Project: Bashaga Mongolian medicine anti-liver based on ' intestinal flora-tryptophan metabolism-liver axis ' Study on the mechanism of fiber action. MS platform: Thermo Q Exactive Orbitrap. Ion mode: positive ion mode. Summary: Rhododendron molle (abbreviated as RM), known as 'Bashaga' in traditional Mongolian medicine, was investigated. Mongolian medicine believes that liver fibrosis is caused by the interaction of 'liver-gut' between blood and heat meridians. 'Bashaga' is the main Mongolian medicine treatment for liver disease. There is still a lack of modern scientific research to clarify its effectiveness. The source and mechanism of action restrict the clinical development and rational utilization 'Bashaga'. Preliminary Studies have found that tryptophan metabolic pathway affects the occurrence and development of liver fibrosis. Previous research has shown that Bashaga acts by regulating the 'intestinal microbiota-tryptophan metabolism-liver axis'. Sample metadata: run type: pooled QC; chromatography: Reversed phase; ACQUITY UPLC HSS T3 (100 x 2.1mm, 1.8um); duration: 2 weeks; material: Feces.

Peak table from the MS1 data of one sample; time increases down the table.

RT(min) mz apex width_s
4.18 229.144 3.8e5 17
4.18 143.107 2.3e5 11
4.18 379.247 2.2e5 37
4.18 611.343 1.5e5 11
4.25 331.081 1.2e6 9
4.25 353.231 1.0e6 13
4.25 123.044 7.0e5 9
4.25 147.044 2.0e5 17
4.25 385.274 1.8e5 42
4.29 333.243 1.9e6 17
4.29 249.185 1.4e6 11
4.29 359.186 7.9e5 11
4.29 267.196 6.8e5 11
4.29 140.082 4.6e5 15
4.29 147.117 3.0e5 33
4.29 285.206 2.4e5 11
4.29 107.050 1.8e5 9
4.29 221.117 1.4e5 22
4.32 281.117 2.1e6 9
4.32 437.302 1.5e6 9
4.32 391.285 1.4e6 11
4.32 383.327 1.3e6 9
4.32 285.664 1.0e6 9
4.32 429.119 9.9e5 9
4.32 293.651 8.1e5 9
4.32 365.317 7.4e5 17
4.32 218.054 7.2e5 7
4.32 351.253 7.2e5 11
4.32 277.144 6.9e5 9
4.32 267.159 6.2e5 11
4.32 377.196 6.2e5 11
4.32 337.253 5.9e5 11
4.32 125.987 5.1e5 11
4.32 294.651 5.0e5 9
4.32 349.238 4.1e5 11
4.32 257.227 3.9e5 9
4.32 133.065 3.6e5 13
4.32 315.232 3.1e5 20
4.32 249.149 3.0e5 13
4.32 136.076 2.6e5 15
4.32 343.263 2.2e5 11
4.32 491.337 2.2e5 15
4.32 289.216 2.2e5 13
4.32 442.280 2.1e5 26
4.32 470.276 2.0e5 20
4.32 359.149 1.9e5 9
4.36 250.112 2.4e6 7
4.36 177.055 2.3e6 9
4.36 334.295 1.7e6 9
4.36 471.311 9.9e5 15
4.36 443.316 9.5e5 11
4.36 455.277 8.5e5 28
4.36 209.081 8.4e5 9
4.36 260.259 8.1e5 9
4.36 489.321 7.5e5 13
4.36 425.305 5.6e5 15
4.36 347.222 4.6e5 9
4.36 427.267 4.1e5 9
4.36 410.411 3.4e5 11
4.36 453.300 3.0e5 17
4.36 651.242 2.8e5 13
4.36 593.333 2.6e5 13
4.36 432.320 2.3e5 33
4.36 408.283 2.1e5 24
4.36 396.295 2.0e5 11
4.36 299.201 1.6e5 37
4.39 275.128 1.5e6 6
4.39 457.332 1.2e6 20
4.39 151.076 8.4e5 9
4.39 411.326 8.0e5 6
4.39 403.353 7.4e5 6
4.39 441.337 6.8e5 24
4.39 247.133 5.5e5 11
4.39 459.348 4.7e5 15
4.39 440.324 3.8e5 6
4.39 427.356 3.8e5 17
4.39 144.138 3.3e5 11
4.39 403.285 3.2e5 11
4.39 112.520 2.7e5 39
4.39 243.138 1.7e5 9
4.43 136.022 5.9e5 15
4.43 253.216 3.1e5 9
4.43 409.346 1.5e5 24
4.47 167.143 2.2e6 9
4.47 185.154 2.1e6 9
4.47 326.105 1.3e6 9
4.47 110.522 1.1e6 33
4.47 149.133 1.1e6 9
4.47 595.349 1.0e6 20
4.47 316.285 9.6e5 11
4.47 227.164 8.8e5 7
4.47 209.154 8.6e5 9
4.47 367.132 5.3e5 7
4.47 411.359 5.2e5 11
4.47 186.222 2.8e5 9
4.47 116.071 1.8e5 92
4.47 125.096 1.5e5 39
4.50 347.258 2.3e6 9
4.50 315.253 2.1e6 9
4.50 442.301 1.9e6 13
4.50 482.330 1.7e6 13
4.50 333.264 1.7e6 9
4.50 114.092 1.7e6 50
4.50 358.168 1.4e6 9
4.50 373.306 8.9e5 9
4.50 259.097 8.3e5 9
4.50 355.295 8.2e5 9
4.50 272.258 7.3e5 11
4.50 244.264 7.1e5 11
4.50 102.536 4.9e5 33
4.50 119.086 4.9e5 11
4.50 231.159 4.5e5 9
4.50 303.170 4.3e5 11
4.50 128.144 4.3e5 22
4.50 255.211 3.8e5 9
4.50 213.149 3.7e5 9
4.50 323.184 3.6e5 13
4.50 387.183 3.3e5 15
4.50 325.274 3.2e5 11
4.50 283.191 3.2e5 7
4.50 199.976 3.1e5 46
4.50 118.123 2.8e5 15
4.50 111.541 2.5e5 33
4.50 237.185 2.3e5 13
4.50 383.277 2.2e5 20
4.50 311.237 2.2e5 15
4.50 220.155 1.9e5 42
4.50 425.274 1.8e5 11
4.50 261.222 1.7e5 17
4.50 415.285 1.7e5 35
4.54 271.115 6.2e5 11
4.54 349.321 3.3e5 9
4.54 475.343 2.5e5 22
4.54 289.253 2.3e5 15
4.57 354.213 3.0e5 9
4.57 113.071 1.6e5 26
4.61 391.285 2.2e6 9
4.61 361.285 2.1e6 11
4.61 355.263 2.0e6 11
4.61 139.018 1.7e6 9
4.61 379.296 1.5e6 11
4.61 427.321 1.2e6 9
4.61 275.201 1.0e6 9
4.61 288.290 9.1e5 9
4.61 431.316 8.4e5 11
4.61 480.315 8.3e5 11
4.61 258.243 8.2e5 11
4.61 455.316 7.2e5 9
4.61 123.041 6.9e5 18
4.61 630.333 6.4e5 9
4.61 416.246 6.3e5 9
4.61 138.996 6.2e5 11
4.61 363.217 6.1e5 11
4.61 200.228 4.8e5 13
4.61 443.349 4.8e5 9
4.61 439.357 4.8e5 9
4.61 441.373 4.6e5 9
4.61 437.342 4.6e5 11
4.61 319.227 4.6e5 9
4.61 423.362 4.5e5 9
4.61 457.368 4.5e5 9
4.61 409.310 4.5e5 9
4.61 323.258 4.5e5 20
4.61 184.003 4.2e5 22
4.61 547.361 4.1e5 9
4.61 200.245 3.8e5 13
4.61 225.030 3.1e5 11
4.61 381.262 3.0e5 9
4.61 531.366 2.9e5 13
4.61 417.225 2.7e5 13
4.61 164.067 2.7e5 42
4.61 501.320 2.6e5 37
4.61 885.242 2.5e5 13
4.61 148.133 2.5e5 28
4.61 200.230 2.5e5 37
4.61 306.191 2.5e5 44
4.61 244.227 2.4e5 13
4.61 213.983 2.3e5 70
4.61 313.274 2.2e5 20
4.61 172.206 2.1e5 31
4.61 421.346 2.1e5 13
4.61 278.196 2.0e5 55
4.61 529.351 2.0e5 18
4.61 500.322 1.9e5 11
4.61 417.300 1.9e5 9
4.61 409.220 1.8e5 24
4.61 364.233 1.8e5 11
4.61 431.279 1.7e5 44
4.61 278.220 1.5e5 13
4.61 459.272 1.4e5 11
4.65 163.039 7.4e5 9
4.65 307.263 3.5e5 28
4.65 797.468 3.5e5 7
4.65 460.328 3.2e5 13
4.65 446.310 3.1e5 11
4.65 122.060 2.2e5 168
4.65 377.231 2.1e5 28
4.65 263.201 1.6e5 20
4.68 333.243 5.3e5 11
4.72 242.284 1.6e6 9
